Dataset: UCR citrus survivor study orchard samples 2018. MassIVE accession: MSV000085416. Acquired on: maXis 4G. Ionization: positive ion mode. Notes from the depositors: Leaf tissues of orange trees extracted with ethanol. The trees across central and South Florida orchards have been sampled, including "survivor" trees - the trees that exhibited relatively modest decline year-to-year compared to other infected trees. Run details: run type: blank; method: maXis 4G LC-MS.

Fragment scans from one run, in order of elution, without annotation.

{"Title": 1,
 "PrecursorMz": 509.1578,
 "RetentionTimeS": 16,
 "mzs": [251.0687,252.0726,269.0811,281.0792,282.0833,283.0847,299.0906,300.0948],
 "intensities": [40,5,6,100,15,2,15,3]}

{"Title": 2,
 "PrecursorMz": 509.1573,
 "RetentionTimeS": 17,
 "mzs": [251.0680,252.0705,269.0797,281.0792,282.0818,299.0897],
 "intensities": [40,7,7,100,18,18]}

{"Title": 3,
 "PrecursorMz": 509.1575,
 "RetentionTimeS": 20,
 "mzs": [251.0687,252.0719,260.0982,269.0800,281.0793,282.0836,283.0872,299.0903,300.0911],
 "intensities": [33,6,2,5,100,16,2,16,3]}

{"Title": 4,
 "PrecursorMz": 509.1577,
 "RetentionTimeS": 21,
 "mzs": [251.0686,252.0693,260.0991,261.1057,269.0784,270.0851,281.0796,282.0819,299.0893],
 "intensities": [35,6,2,2,6,2,100,11,19]}

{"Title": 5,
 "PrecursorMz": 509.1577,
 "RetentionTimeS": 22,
 "mzs": [251.0679,252.0704,259.0968,269.0786,281.0790,282.0825,299.0894,300.0936],
 "intensities": [40,4,2,6,100,18,15,3]}

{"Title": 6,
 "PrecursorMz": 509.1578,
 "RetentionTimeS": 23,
 "mzs": [251.0680,252.0728,260.0988,269.0801,281.0794,282.0823,299.0908,300.0923],
 "intensities": [35,7,3,7,100,16,20,3]}

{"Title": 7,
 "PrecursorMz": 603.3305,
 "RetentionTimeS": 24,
 "mzs": [81.0302,125.0582,183.0992,243.1723,259.0999,281.0792,327.1588,345.2427,346.2454,349.1436],
 "intensities": [19,23,11,57,28,17,50,100,28,80]}

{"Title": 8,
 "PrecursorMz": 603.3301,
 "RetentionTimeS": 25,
 "mzs": [81.0302,125.0567,163.1499,243.1743,259.0986,281.0783,327.1610,345.2417,346.2423,349.1431],
 "intensities": [17,20,7,29,10,13,39,100,19,88]}

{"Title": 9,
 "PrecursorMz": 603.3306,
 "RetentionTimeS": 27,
 "mzs": [81.0312,125.0579,243.1718,281.0838,327.1605,328.1598,345.2403,346.2493,349.1422,350.1459],
 "intensities": [20,18,50,10,33,11,100,28,68,12]}

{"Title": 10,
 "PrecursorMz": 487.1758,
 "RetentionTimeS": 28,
 "mzs": [189.0538,217.0504,227.0674,229.0508,229.0856,230.0528,230.0911,243.1002,259.0976,260.1007],
 "intensities": [3,4,3,7,17,2,3,3,100,16]}

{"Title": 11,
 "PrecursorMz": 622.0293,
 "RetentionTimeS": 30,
 "mzs": [246.9172,254.9247,262.9337,287.9461,311.9540,393.9769,477.9958,540.0042,558.0165,622.0308],
 "intensities": [8,5,6,5,6,10,8,14,5,100]}

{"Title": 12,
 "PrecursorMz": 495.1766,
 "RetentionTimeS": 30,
 "mzs": [189.0800,251.0700,252.0680,265.0851,266.0905,267.0388,267.0998,268.1024,269.0876,269.2100],
 "intensities": [4,36,5,100,19,10,57,22,5,5]}

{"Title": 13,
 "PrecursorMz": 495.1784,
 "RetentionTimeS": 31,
 "mzs": [251.0675,252.0659,259.0950,265.0851,266.0872,267.1002,268.1049,269.0735,269.2242,285.1125],
 "intensities": [39,7,7,100,19,81,17,17,7,7]}

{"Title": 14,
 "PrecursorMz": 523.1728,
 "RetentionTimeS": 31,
 "mzs": [245.1151,259.0972,260.0999,265.0844,266.0821,267.0962,281.0782,282.0878,411.1386,521.1270],
 "intensities": [17,34,14,100,26,54,68,18,8,9]}

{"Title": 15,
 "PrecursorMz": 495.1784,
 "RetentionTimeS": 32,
 "mzs": [246.1201,251.0689,259.0946,265.0834,265.1710,266.0855,267.0996,268.1014,269.0765,386.1154],
 "intensities": [4,32,6,100,4,11,47,9,4,4]}

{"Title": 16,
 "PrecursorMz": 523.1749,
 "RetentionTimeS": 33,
 "mzs": [231.0994,245.1188,246.1211,259.0969,260.1023,265.0831,266.0919,267.0971,281.0774,299.0882],
 "intensities": [12,10,10,42,10,100,24,42,84,17]}

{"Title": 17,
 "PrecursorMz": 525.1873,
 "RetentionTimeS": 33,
 "mzs": [229.0854,265.0829,266.0894,267.0999,268.1032,281.0787,282.0833,299.0868,371.0995,405.1214],
 "intensities": [12,100,17,70,15,60,12,9,8,11]}

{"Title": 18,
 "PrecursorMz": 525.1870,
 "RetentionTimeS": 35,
 "mzs": [163.1495,229.0837,231.1006,265.0844,266.0861,267.1004,281.0753,282.0854,299.0958,405.1201],
 "intensities": [9,11,9,100,28,78,51,13,12,15]}

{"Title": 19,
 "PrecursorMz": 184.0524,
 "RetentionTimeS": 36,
 "mzs": [89.9410,97.9677,113.9626,130.9663,141.9584,142.9612,159.9681,161.0361,170.0434,179.0478],
 "intensities": [15,42,22,11,100,11,65,29,20,10]}

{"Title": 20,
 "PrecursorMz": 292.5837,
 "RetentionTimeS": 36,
 "mzs": [230.0895,251.0679,252.0730,253.0486,259.0985,269.0780,290.0794],
 "intensities": [2,100,20,2,2,11,7]}

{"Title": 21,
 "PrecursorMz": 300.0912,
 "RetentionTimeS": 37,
 "mzs": [175.0368,181.1202,200.0352,202.0215,215.0553,229.0941,231.1036,232.1054,256.9665,258.0519],
 "intensities": [100,14,14,17,15,15,54,16,14,20]}

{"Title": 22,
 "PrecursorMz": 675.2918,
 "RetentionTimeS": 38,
 "mzs": [111.0401,243.1787,337.0028,345.2417,346.2453,349.1403,350.1449,350.3473,387.0531,443.1338],
 "intensities": [7,7,7,26,20,100,59,7,7,9]}

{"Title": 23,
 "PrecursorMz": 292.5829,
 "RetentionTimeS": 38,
 "mzs": [115.0274,170.0405,229.0871,235.0248,251.0685,252.0724,266.0471,269.0789,277.0659,289.0884],
 "intensities": [3,2,3,3,100,15,3,15,3,4]}

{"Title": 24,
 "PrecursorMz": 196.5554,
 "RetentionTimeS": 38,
 "mzs": [134.0186,152.0294,157.0620,161.0372,170.0411,171.0409,173.0457,179.0501,182.0497,193.0591],
 "intensities": [24,32,28,100,91,22,46,47,49,52]}

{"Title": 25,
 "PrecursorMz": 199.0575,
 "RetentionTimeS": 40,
 "mzs": [85.0653,134.0322,137.0289,149.0266,152.0203,159.9725,176.0437,181.1228,194.0563,197.0550],
 "intensities": [38,38,38,46,42,40,52,60,41,100]}

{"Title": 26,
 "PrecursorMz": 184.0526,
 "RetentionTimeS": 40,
 "mzs": [95.0495,97.9685,99.9496,100.9315,113.9643,141.9579,156.1396,159.9688,161.0432,179.0456],
 "intensities": [12,100,9,11,76,87,7,68,8,10]}

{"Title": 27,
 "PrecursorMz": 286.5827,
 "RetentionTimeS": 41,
 "mzs": [175.0345,229.0864,230.0861,244.0372,246.8131,248.0574,257.0694,266.0746,266.1037,275.0747],
 "intensities": [18,100,20,12,12,13,12,40,12,78]}

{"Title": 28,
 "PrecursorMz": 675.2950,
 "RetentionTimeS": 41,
 "mzs": [126.0622,220.9328,243.1749,345.2406,346.2455,346.6809,349.1422,350.1499,351.1506,413.1335],
 "intensities": [6,5,10,18,8,6,100,16,6,5]}

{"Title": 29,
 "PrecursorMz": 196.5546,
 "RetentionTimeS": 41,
 "mzs": [123.0422,143.0252,152.0291,153.0683,161.0368,170.0392,179.0718,182.0537,185.0546,193.0564],
 "intensities": [23,27,42,16,100,41,21,35,22,31]}

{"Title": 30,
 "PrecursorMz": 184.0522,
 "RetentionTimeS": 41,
 "mzs": [97.9690,113.9630,114.9364,130.9669,131.9752,141.9583,159.9702,161.0348,170.0344,182.0503],
 "intensities": [55,21,10,11,7,100,83,22,20,11]}

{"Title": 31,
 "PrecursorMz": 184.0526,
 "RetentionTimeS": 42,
 "mzs": [97.9689,113.9624,114.9375,141.9583,152.0258,159.9699,161.0394,170.0396,179.0458,182.0519],
 "intensities": [51,18,9,100,9,81,13,25,12,25]}

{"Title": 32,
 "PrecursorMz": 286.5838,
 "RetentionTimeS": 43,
 "mzs": [175.0389,183.0784,185.0567,214.0600,229.0872,236.0619,265.0601,266.0712,266.2621,275.0754],
 "intensities": [21,17,9,9,100,10,9,22,9,21]}

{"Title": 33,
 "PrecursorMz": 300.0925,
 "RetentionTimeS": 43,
 "mzs": [135.1194,163.0755,175.0388,176.0423,229.0873,231.1000,241.1554,243.1518,257.2532,290.0573],
 "intensities": [10,11,100,14,17,24,10,9,12,9]}

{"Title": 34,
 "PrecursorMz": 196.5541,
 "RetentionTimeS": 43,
 "mzs": [116.9676,143.0261,146.0121,161.0355,164.0470,170.0389,170.1563,182.0527,187.0054,194.0504],
 "intensities": [30,27,29,100,26,67,31,31,25,29]}

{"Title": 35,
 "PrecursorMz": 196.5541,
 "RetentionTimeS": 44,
 "mzs": [124.0326,134.0203,143.0247,152.0310,161.0366,167.0341,170.0402,182.0519,185.0463,193.0548],
 "intensities": [14,13,36,54,65,13,100,17,13,30]}

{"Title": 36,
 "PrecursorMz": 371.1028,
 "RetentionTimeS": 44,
 "mzs": [141.0283,209.0576,229.0913,242.9679,259.0949,286.9998,297.1073,327.1563,328.1699,347.0205],
 "intensities": [28,19,19,18,21,26,28,31,28,100]}

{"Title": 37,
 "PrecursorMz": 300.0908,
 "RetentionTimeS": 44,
 "mzs": [175.0379,181.1225,187.0724,229.0871,231.1022,232.1100,244.0298,269.0423,281.0735,296.0910],
 "intensities": [100,20,17,37,97,30,19,19,18,18]}

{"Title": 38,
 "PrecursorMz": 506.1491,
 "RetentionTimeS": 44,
 "mzs": [229.0491,229.0866,230.0907,251.0683,259.0969,260.0996,269.0791,281.0782,282.0824,299.0878],
 "intensities": [6,27,6,30,96,16,5,100,6,10]}

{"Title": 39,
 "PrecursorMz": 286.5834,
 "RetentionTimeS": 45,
 "mzs": [155.0819,198.0158,211.0724,219.0555,229.0855,257.0646,266.0726,274.0560,275.0776,285.0567],
 "intensities": [16,12,17,11,100,22,20,13,37,14]}

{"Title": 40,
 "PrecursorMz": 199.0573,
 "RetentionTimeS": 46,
 "mzs": [113.9643,116.9746,138.0148,163.0451,170.9348,176.9738,181.1278,185.0432,189.0439,197.0545],
 "intensities": [43,43,56,50,49,41,94,100,44,87]}

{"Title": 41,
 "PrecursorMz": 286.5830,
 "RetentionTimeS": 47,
 "mzs": [155.0849,170.0384,173.9752,175.0373,211.0779,229.0877,230.0885,257.0723,266.0704,275.0781],
 "intensities": [17,21,12,18,16,100,22,14,36,64]}

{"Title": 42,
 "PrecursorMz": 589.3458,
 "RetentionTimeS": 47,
 "mzs": [125.0585,243.1721,265.0846,267.1027,327.1584,328.1637,345.2397,346.2523,349.1400,377.0319],
 "intensities": [41,43,31,30,74,72,100,30,89,21]}

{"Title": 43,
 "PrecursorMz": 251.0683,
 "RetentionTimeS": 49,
 "mzs": [152.0363,161.0964,193.1176,204.0519,215.9982,220.8513,229.0841,231.0570,234.0870,251.0690],
 "intensities": [2,2,2,2,2,2,2,2,2,100]}

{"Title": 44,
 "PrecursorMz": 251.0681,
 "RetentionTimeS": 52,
 "mzs": [101.0602,128.0598,155.0569,193.1205,195.0660,205.1573,229.0085,251.0694],
 "intensities": [2,2,2,2,2,2,2,100]}

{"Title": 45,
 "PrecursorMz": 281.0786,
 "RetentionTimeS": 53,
 "mzs": [152.1577,190.9395,198.0985,225.0172,231.7636,233.9660,234.9807,259.1075,270.0875,281.0804],
 "intensities": [4,3,4,3,4,3,6,7,4,100]}

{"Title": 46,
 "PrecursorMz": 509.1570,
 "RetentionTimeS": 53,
 "mzs": [251.0685,252.0686,269.0782,270.0854,281.0790,282.0836,283.0903,299.0901,300.0952],
 "intensities": [43,8,5,2,100,20,3,14,4]}

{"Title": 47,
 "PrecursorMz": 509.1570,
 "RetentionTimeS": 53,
 "mzs": [251.0688,252.0697,260.1007,269.0798,281.0790,282.0825,299.0887,300.0927],
 "intensities": [37,6,2,6,100,15,15,4]}

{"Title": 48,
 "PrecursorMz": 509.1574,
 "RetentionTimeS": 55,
 "mzs": [251.0674,252.0719,260.0977,269.0778,281.0792,282.0832,283.0829,299.0905,300.0941],
 "intensities": [41,5,2,6,100,15,2,18,3]}

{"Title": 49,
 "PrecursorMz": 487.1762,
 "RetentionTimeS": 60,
 "mzs": [189.0535,201.0542,227.0708,229.0493,229.0860,230.0914,243.1028,259.0967,260.0998,261.1008],
 "intensities": [5,4,5,13,27,5,7,100,18,4]}

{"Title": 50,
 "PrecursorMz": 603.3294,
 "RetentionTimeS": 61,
 "mzs": [81.0306,125.0580,243.1724,281.0785,327.1570,328.1714,345.2424,346.2438,349.1413,350.1450],
 "intensities": [19,16,39,20,38,8,100,27,94,9]}

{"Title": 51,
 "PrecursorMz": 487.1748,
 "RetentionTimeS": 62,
 "mzs": [189.0560,213.0512,217.0486,229.0494,229.0866,230.0901,243.1042,259.0966,260.1007,261.1015],
 "intensities": [4,2,3,7,14,4,3,100,14,2]}

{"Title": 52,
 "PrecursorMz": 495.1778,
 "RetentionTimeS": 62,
 "mzs": [95.0841,251.0692,252.0709,259.1082,265.0847,266.0887,267.1000,268.1025,269.0765,269.1067],
 "intensities": [5,39,11,5,100,19,59,9,10,7]}

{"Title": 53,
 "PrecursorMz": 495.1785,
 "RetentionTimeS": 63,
 "mzs": [251.0677,259.0945,265.0257,265.0840,266.0889,267.0977,268.1062,269.0816,285.1079,450.0026],
 "intensities": [45,9,8,100,23,59,13,9,11,6]}

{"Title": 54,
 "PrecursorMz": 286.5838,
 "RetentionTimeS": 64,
 "mzs": [173.1298,213.0560,215.8353,229.0881,245.0453,248.0519,257.0621,266.0670,267.7813,275.0799],
 "intensities": [12,12,9,100,9,14,17,16,17,27]}

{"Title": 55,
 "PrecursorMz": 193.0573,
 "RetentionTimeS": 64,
 "mzs": [134.0233,135.0429,139.0207,152.0310,161.0363,166.1363,170.0429,179.0457,181.0599,193.0554],
 "intensities": [23,48,24,40,100,24,37,31,25,44]}

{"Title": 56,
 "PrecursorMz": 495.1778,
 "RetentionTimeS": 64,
 "mzs": [190.0596,243.0618,251.0689,252.0677,265.0828,266.0827,267.1014,268.1028,378.0995,385.0911],
 "intensities": [4,5,33,5,100,18,69,6,5,5]}

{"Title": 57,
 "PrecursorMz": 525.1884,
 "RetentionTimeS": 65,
 "mzs": [229.0844,231.1036,251.0730,265.0843,266.0873,267.1034,281.0787,282.0830,299.0903,299.1685],
 "intensities": [6,5,5,100,11,33,64,7,5,5]}

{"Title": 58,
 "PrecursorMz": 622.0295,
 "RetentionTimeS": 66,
 "mzs": [274.9321,281.0666,386.1031,393.2930,393.9738,401.1216,475.9937,540.0038,558.0170,622.0300],
 "intensities": [12,9,8,15,10,9,12,8,11,100]}

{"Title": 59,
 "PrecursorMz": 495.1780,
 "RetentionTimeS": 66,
 "mzs": [173.0760,251.0687,252.0722,264.1378,265.0835,266.0862,267.0996,268.1000,269.0755,387.1010],
 "intensities": [5,35,6,4,100,19,57,4,5,4]}

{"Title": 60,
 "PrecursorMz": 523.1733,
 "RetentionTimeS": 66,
 "mzs": [229.0843,245.1187,259.0963,265.0846,266.0848,267.1000,281.0801,282.0779,299.0889,498.4911],
 "intensities": [13,11,19,100,19,57,71,11,18,10]}
